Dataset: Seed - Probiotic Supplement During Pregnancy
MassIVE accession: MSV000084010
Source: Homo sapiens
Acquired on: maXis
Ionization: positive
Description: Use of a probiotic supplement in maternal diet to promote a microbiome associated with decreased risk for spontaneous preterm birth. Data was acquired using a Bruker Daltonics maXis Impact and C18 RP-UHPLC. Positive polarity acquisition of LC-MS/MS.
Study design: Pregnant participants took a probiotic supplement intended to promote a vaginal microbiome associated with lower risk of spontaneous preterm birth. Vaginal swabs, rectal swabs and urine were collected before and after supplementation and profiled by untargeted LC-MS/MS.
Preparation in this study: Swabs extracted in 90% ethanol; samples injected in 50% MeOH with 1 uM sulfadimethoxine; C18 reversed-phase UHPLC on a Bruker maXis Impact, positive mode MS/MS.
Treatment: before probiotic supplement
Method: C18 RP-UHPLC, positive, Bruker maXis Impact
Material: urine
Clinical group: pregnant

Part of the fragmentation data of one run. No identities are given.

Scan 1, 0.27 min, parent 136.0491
mzs: [65.0366, 78.0336, 91.0529, 92.0500, 93.0473, 94.0653, 96.0453, 110.0607, 121.0407]
intensities: [11, 33, 10, 78, 52, 100, 13, 25, 19]

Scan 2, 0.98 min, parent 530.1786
mzs: [146.0629, 159.0930, 188.0720, 189.0763, 205.0990]
intensities: [14, 6, 100, 10, 19]

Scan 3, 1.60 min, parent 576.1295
mzs: [105.0342, 174.0244, 192.0342, 210.0455, 218.0143, 219.0173, 228.0569, 236.0245, 237.0285, 254.0354, 255.0389, 272.0460, 309.0931, 327.1026, 328.1078, 345.1143, 353.0808, 371.0934, 397.0723, 398.0744, 415.0822, 416.0839]
intensities: [8, 38, 44, 28, 87, 12, 14, 100, 12, 87, 8, 13, 21, 34, 6, 22, 16, 11, 99, 21, 72, 20]

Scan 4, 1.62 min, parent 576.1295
mzs: [105.0337, 174.0241, 192.0352, 210.0453, 218.0142, 219.0168, 228.0562, 236.0248, 237.0282, 254.0355, 255.0389, 272.0457, 309.0922, 327.1036, 328.1071, 345.1141, 353.0827, 371.0934, 397.0718, 398.0760, 415.0817, 416.0863]
intensities: [8, 39, 43, 34, 81, 9, 13, 100, 9, 81, 8, 15, 18, 36, 7, 13, 13, 7, 81, 19, 70, 15]

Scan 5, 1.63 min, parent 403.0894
mzs: [105.0344, 180.0411, 224.0313, 225.0343, 227.1263, 228.1331, 295.1034, 300.0825, 339.0957, 344.0716]
intensities: [21, 6, 100, 8, 19, 4, 12, 4, 5, 3]

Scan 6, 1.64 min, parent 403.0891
mzs: [105.0346, 106.0373, 224.0315, 225.0354, 227.1276, 295.1032, 300.0792]
intensities: [22, 4, 100, 9, 12, 7, 4]

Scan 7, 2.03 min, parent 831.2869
mzs: [259.0769, 260.0771, 277.0880, 278.0931, 303.0676, 309.0838, 344.1295, 345.1285, 435.1227, 462.1717, 479.1989, 480.1992, 523.1877, 524.1922, 567.1764, 568.1795, 569.1826]
intensities: [35, 4, 32, 4, 4, 17, 27, 7, 7, 6, 19, 4, 19, 6, 100, 33, 7]

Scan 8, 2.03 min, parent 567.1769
mzs: [188.0408, 206.0508, 218.0502, 227.0745, 242.0531, 259.0771, 260.0775, 277.0875, 278.0899, 287.1015, 303.0730, 304.0732, 304.1275, 309.0838, 312.0706, 344.1292, 345.1332, 377.1165, 462.1693, 479.1986, 523.1934, 567.1768]
intensities: [5, 4, 3, 3, 3, 100, 11, 67, 8, 4, 27, 4, 7, 4, 4, 18, 4, 4, 5, 9, 3, 10]

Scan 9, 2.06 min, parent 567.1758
mzs: [124.0077, 192.0363, 206.0517, 259.0768, 260.0804, 261.0754, 277.0874, 278.0895, 281.0723, 287.1037, 303.0752, 304.0769, 304.1251, 309.0847, 312.0719, 344.1297, 345.1278, 377.1167, 479.1974, 523.1896, 567.1702]
intensities: [5, 4, 5, 100, 15, 4, 70, 10, 6, 6, 23, 4, 5, 3, 11, 16, 4, 4, 6, 6, 9]

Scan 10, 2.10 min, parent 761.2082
mzs: [232.9867, 287.1016, 288.1035, 309.0856, 310.0868, 513.0630, 531.0743, 553.1890]
intensities: [17, 100, 20, 16, 4, 6, 5, 3]

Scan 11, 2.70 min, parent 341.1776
mzs: [85.0287, 107.0504, 110.0634, 116.0723, 118.0659, 123.0814, 133.0674, 136.0771, 140.0696, 144.0453, 145.0482, 150.0562, 162.0558, 163.0601, 164.0735, 165.0926, 168.0663, 179.0706, 180.0660, 231.0770, 264.0882, 339.1827]
intensities: [13, 7, 5, 5, 10, 5, 4, 60, 7, 6, 5, 100, 26, 10, 4, 4, 22, 5, 7, 5, 5, 4]

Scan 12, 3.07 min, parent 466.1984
mzs: [229.0521, 349.1862, 407.1898, 408.1931, 409.1947, 466.1977]
intensities: [6, 15, 100, 16, 4, 48]

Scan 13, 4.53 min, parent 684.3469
mzs: [83.0861, 139.1493, 141.0193, 159.0300, 163.0016, 177.0407, 181.0122, 199.0228, 217.0335, 355.1742, 356.1775, 445.1388]
intensities: [3, 7, 13, 11, 8, 13, 4, 56, 19, 100, 12, 6]

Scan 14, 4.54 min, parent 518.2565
mzs: [83.0859, 172.9768, 186.9924, 190.9875, 214.9884, 232.9990, 251.0083, 306.9964, 325.1361, 343.1429, 353.1277, 361.1547, 371.1396, 372.1449, 389.1489, 407.1584, 445.1384, 446.1402, 447.1407, 463.1495, 464.1541, 505.1558]
intensities: [18, 13, 6, 9, 6, 23, 7, 9, 15, 25, 12, 7, 24, 5, 30, 15, 100, 18, 5, 26, 6, 5]

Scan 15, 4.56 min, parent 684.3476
mzs: [83.0865, 139.1485, 141.0197, 159.0290, 163.0026, 177.0395, 181.0123, 199.0226, 217.0340, 218.0373, 355.1740, 356.1769, 445.1382, 463.1500]
intensities: [6, 4, 12, 8, 10, 7, 6, 63, 22, 4, 100, 14, 11, 3]

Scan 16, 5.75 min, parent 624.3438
mzs: [255.2126, 256.2146, 273.2220, 475.9948, 477.9916, 540.0077, 558.0165, 622.0298]
intensities: [16, 3, 3, 4, 6, 13, 4, 100]

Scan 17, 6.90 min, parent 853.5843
mzs: [853.5837]
intensities: [100]

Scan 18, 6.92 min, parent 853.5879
mzs: [853.5831]
intensities: [100]

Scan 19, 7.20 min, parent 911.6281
mzs: [911.4776, 911.6277]
intensities: [3, 100]

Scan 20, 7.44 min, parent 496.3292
mzs: [389.2551, 445.2861, 496.3297]
intensities: [6, 4, 100]

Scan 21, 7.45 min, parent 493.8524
mzs: [117.0926, 389.2517, 447.2871]
intensities: [57, 100, 92]

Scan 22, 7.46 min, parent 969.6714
mzs: [175.1328, 969.6698]
intensities: [3, 100]

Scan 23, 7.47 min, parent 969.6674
mzs: [969.5358, 969.6683]
intensities: [4, 100]

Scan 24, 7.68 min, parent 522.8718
mzs: [194.9383, 389.2541, 447.2949]
intensities: [47, 100, 67]

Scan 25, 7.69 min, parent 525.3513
mzs: [117.0922, 262.9244, 447.3043, 505.3355, 525.3497]
intensities: [2, 2, 2, 3, 100]

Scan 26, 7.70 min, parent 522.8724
mzs: [175.1389, 313.2024, 371.2402, 389.2363, 447.3087, 506.3400]
intensities: [98, 88, 78, 64, 100, 64]

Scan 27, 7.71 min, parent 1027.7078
mzs: [1027.7095]
intensities: [100]

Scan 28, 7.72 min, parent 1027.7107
mzs: [175.1316, 1027.7130]
intensities: [3, 100]

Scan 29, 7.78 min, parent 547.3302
mzs: [263.0481, 319.1119, 320.1142, 375.1738, 376.1763, 377.1764, 431.2363, 432.2398, 487.2955, 488.2974, 509.2797, 510.2869]
intensities: [7, 37, 7, 100, 23, 5, 34, 10, 11, 4, 33, 7]

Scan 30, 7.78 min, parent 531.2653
mzs: [263.0530, 319.1131, 375.1704, 376.1792, 431.2355, 531.2627]
intensities: [2, 7, 10, 4, 6, 100]

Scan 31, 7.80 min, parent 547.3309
mzs: [263.0503, 319.1102, 320.1133, 375.1731, 376.1784, 377.1768, 431.2355, 432.2407, 487.2979, 509.2854, 510.2832]
intensities: [11, 36, 7, 100, 19, 5, 38, 8, 14, 33, 4]

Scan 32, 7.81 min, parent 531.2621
mzs: [278.2456, 319.1115, 375.1696, 431.2329, 531.2630]
intensities: [22, 7, 12, 5, 100]

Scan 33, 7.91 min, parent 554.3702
mzs: [117.0909, 175.1395, 551.6354, 552.6355, 554.3724]
intensities: [3, 3, 10, 5, 100]

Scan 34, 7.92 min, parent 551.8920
mzs: [509.2806]
intensities: [100]

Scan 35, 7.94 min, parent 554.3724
mzs: [117.0878, 128.9540, 223.1324, 389.2602, 447.2907, 551.6328, 554.3712]
intensities: [1, 1, 1, 2, 3, 3, 100]

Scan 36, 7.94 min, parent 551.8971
mzs: [117.0911, 301.2122, 331.2124, 389.2526, 429.2832, 447.2899, 448.2980, 509.2780, 510.2855]
intensities: [58, 56, 34, 100, 34, 42, 37, 82, 65]

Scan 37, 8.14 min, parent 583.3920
mzs: [80.9482, 175.1323, 447.2968, 583.3925]
intensities: [3, 4, 5, 100]

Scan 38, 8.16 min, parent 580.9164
mzs: [157.1047, 389.2558, 447.2878, 505.3306]
intensities: [65, 70, 100, 79]

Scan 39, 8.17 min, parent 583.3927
mzs: [175.1351, 233.1840, 389.2520, 447.2995, 505.3333, 583.3922]
intensities: [1, 1, 3, 2, 2, 100]

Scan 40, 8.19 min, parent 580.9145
mzs: [117.0916, 313.2003, 331.2140, 387.2345, 389.2490, 390.2523, 447.2922, 448.3061, 505.3375]
intensities: [61, 62, 47, 40, 58, 55, 100, 54, 49]

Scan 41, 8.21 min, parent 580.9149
mzs: [117.0892, 157.1041, 157.1231, 175.1339, 313.1982, 331.2098, 389.2550, 447.2839, 448.2935, 505.3291, 563.3727]
intensities: [42, 19, 20, 34, 24, 33, 100, 40, 22, 39, 29]

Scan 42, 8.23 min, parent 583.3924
mzs: [117.0894, 175.1357, 233.1760, 313.1976, 331.2078, 389.2489, 447.2925, 448.3011, 505.3335, 583.3924]
intensities: [1, 1, 1, 1, 1, 2, 1, 1, 1, 100]

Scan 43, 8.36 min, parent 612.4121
mzs: [283.2633, 612.4141]
intensities: [4, 100]

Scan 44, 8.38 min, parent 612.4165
mzs: [273.1821, 283.2644, 503.3153, 609.3427, 612.4133]
intensities: [2, 4, 2, 3, 100]

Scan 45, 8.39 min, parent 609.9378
mzs: [158.9636, 175.1342, 283.2666, 313.2028, 389.2548, 447.2926, 505.3441]
intensities: [47, 42, 54, 57, 100, 81, 55]

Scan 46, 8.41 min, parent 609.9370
mzs: [81.0311, 117.0939, 175.1336, 233.1769, 283.2632, 313.2010, 389.2546, 447.2946, 448.2963, 505.3438, 563.3814]
intensities: [27, 31, 34, 25, 32, 59, 60, 100, 26, 92, 56]

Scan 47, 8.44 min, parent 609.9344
mzs: [117.0917, 157.1205, 283.2664, 313.2042, 329.1877, 331.2163, 371.2453, 389.2557, 447.2913, 448.2957, 505.3385, 563.3728]
intensities: [76, 20, 31, 23, 20, 27, 34, 65, 100, 20, 72, 26]

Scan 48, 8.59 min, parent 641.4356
mzs: [283.2659, 312.2971, 447.2918, 641.4367]
intensities: [3, 3, 2, 100]

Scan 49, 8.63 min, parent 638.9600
mzs: [157.1219, 184.8963, 186.1234, 215.1459, 242.8485, 283.2673, 311.2957, 313.1983, 332.2166, 389.2545, 447.3013, 448.3000, 505.3362, 506.3382, 563.3828, 621.4166, 622.4312]
intensities: [28, 55, 21, 18, 32, 100, 42, 32, 22, 63, 55, 19, 59, 36, 38, 19, 20]

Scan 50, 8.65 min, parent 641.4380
mzs: [81.0311, 117.0921, 255.1613, 283.2650, 331.2137, 389.2538, 447.2936, 505.3370, 563.3780, 564.3924, 621.4210, 622.4186, 641.4380]
intensities: [1, 2, 1, 1, 1, 2, 1, 2, 1, 1, 1, 1, 100]

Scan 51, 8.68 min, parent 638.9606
mzs: [117.0905, 158.9682, 175.1336, 233.1779, 311.2964, 331.2125, 371.2386, 389.2534, 429.2856, 447.3009, 487.3281, 505.3397, 506.3476, 563.3796, 621.4160]
intensities: [54, 34, 71, 55, 47, 45, 35, 82, 27, 100, 32, 83, 33, 45, 42]

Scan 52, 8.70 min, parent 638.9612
mzs: [117.0912, 175.1337, 283.2660, 311.2955, 389.2534, 447.3003, 505.3372]
intensities: [65, 46, 78, 100, 93, 93, 94]

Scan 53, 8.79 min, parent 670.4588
mzs: [184.8932, 670.4581]
intensities: [4, 100]

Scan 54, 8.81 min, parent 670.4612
mzs: [117.0927, 311.2963, 313.2018, 389.2585, 447.2925, 563.3862, 670.4604]
intensities: [3, 2, 2, 2, 3, 1, 100]

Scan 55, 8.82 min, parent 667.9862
mzs: [115.0788, 117.0903, 233.1783, 255.1563, 311.2932, 389.2500, 447.2975, 505.3441, 563.3767]
intensities: [32, 25, 43, 25, 100, 62, 69, 62, 42]

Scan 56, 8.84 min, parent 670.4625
mzs: [117.0927, 175.1365, 184.8920, 186.1274, 313.2013, 331.2198, 389.2573, 447.3022, 448.2995, 487.3308, 505.3393, 506.3376, 563.3832, 621.4268, 670.4615]
intensities: [1, 1, 1, 1, 1, 1, 1, 3, 1, 1, 3, 1, 1, 1, 100]

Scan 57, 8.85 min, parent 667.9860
mzs: [117.0915, 157.1066, 175.1359, 233.1819, 255.1633, 311.2938, 313.1994, 331.2103, 371.2572, 389.2589, 390.2563, 447.2969, 448.3084, 503.3275, 505.3388, 506.3450, 563.3794, 564.3813, 619.4137, 621.4252]
intensities: [91, 47, 39, 22, 20, 42, 25, 24, 20, 100, 21, 94, 25, 36, 96, 36, 41, 32, 33, 36]

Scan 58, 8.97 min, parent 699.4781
mzs: [679.4498, 699.4791]
intensities: [4, 100]

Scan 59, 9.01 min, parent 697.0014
mzs: [157.1074, 175.1360, 331.2088, 389.2553, 447.2989, 448.2974, 505.3383, 563.3788, 622.4223, 679.4653, 693.4451]
intensities: [31, 100, 36, 84, 84, 30, 87, 50, 46, 70, 33]

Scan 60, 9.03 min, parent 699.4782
mzs: [117.0932, 175.1345, 186.1248, 389.2498, 447.2965, 505.3379, 506.3423, 563.3871, 621.4185, 699.4790]
intensities: [1, 1, 1, 2, 2, 2, 1, 1, 1, 100]

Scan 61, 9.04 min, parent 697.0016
mzs: [81.0321, 99.0805, 117.0921, 157.1068, 157.1269, 175.1333, 186.1286, 215.1498, 233.1752, 313.2043, 331.2077, 371.2390, 389.2570, 390.2584, 447.2947, 448.3007, 505.3365, 506.3536, 563.3730, 621.4147, 679.4652, 693.6160]
intensities: [21, 41, 65, 20, 24, 44, 21, 21, 46, 31, 34, 24, 78, 24, 95, 40, 100, 28, 56, 69, 21, 31]

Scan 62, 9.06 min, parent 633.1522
mzs: [73.0468, 209.0344, 223.0671, 224.0651, 225.0470, 225.0663, 281.0528, 285.0150, 286.0067, 287.0098, 299.0641, 301.0666, 355.0724, 356.0722, 357.0713, 358.0699, 359.0723, 361.0293, 373.0960, 374.0978, 431.0842, 633.1519]
intensities: [1, 1, 2, 1, 2, 1, 2, 1, 1, 1, 2, 2, 3, 2, 5, 2, 1, 1, 1, 1, 1, 100]

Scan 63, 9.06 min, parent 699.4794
mzs: [157.1051, 175.1355, 331.2175, 371.2461, 389.2496, 447.2978, 505.3355, 563.3795, 679.4883, 699.4788]
intensities: [1, 1, 1, 1, 1, 1, 1, 1, 1, 100]
